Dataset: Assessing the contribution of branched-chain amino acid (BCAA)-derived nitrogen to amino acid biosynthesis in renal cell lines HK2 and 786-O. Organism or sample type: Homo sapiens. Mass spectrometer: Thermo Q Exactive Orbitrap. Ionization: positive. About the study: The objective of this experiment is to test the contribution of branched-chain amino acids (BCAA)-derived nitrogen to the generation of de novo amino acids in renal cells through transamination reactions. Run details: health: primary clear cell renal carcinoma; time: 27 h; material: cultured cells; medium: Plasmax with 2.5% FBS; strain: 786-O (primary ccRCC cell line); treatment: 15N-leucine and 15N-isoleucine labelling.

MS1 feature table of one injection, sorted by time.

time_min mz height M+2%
1.77 231.083 5.1e5 -
1.77 172.096 4.3e5 -
1.77 158.081 3.0e5 -
1.77 154.086 1.6e5 -
1.79 151.096 7.3e5 -
1.79 97.991 5.0e5 -
1.79 116.070 2.3e5 -
1.79 160.096 1.7e5 -
1.82 157.169 7.7e5 -
1.82 146.026 6.1e5 -
1.82 271.073 6.0e5 -
1.82 180.044 3.4e5 -
1.82 125.070 2.9e5 -
1.82 123.040 2.8e5 -
1.82 125.107 2.7e5 -
1.82 355.062 2.5e5 -
1.82 244.117 2.4e5 -
1.82 232.039 2.1e5 -
1.82 168.122 1.9e5 -
1.82 127.086 1.7e5 -
1.82 313.157 1.6e5 -
1.82 359.163 1.3e5 -
1.82 249.184 1.3e5 -
1.82 191.127 1.2e5 -
1.84 196.063 9.9e5 -
1.84 435.212 8.9e5 -
1.84 86.060 7.9e5 -
1.84 184.096 6.4e5 -
1.84 324.090 6.1e5 -
1.84 453.186 6.1e5 -
1.84 193.094 5.2e5 -
1.84 258.073 5.0e5 -
1.84 221.115 3.9e5 -
1.84 102.127 3.9e5 -
1.84 367.334 3.7e5 -
1.84 244.153 3.3e5 -
1.84 305.123 3.2e5 -
1.84 312.181 2.5e5 -
1.84 128.070 2.5e5 -
1.84 90.055 2.0e5 -
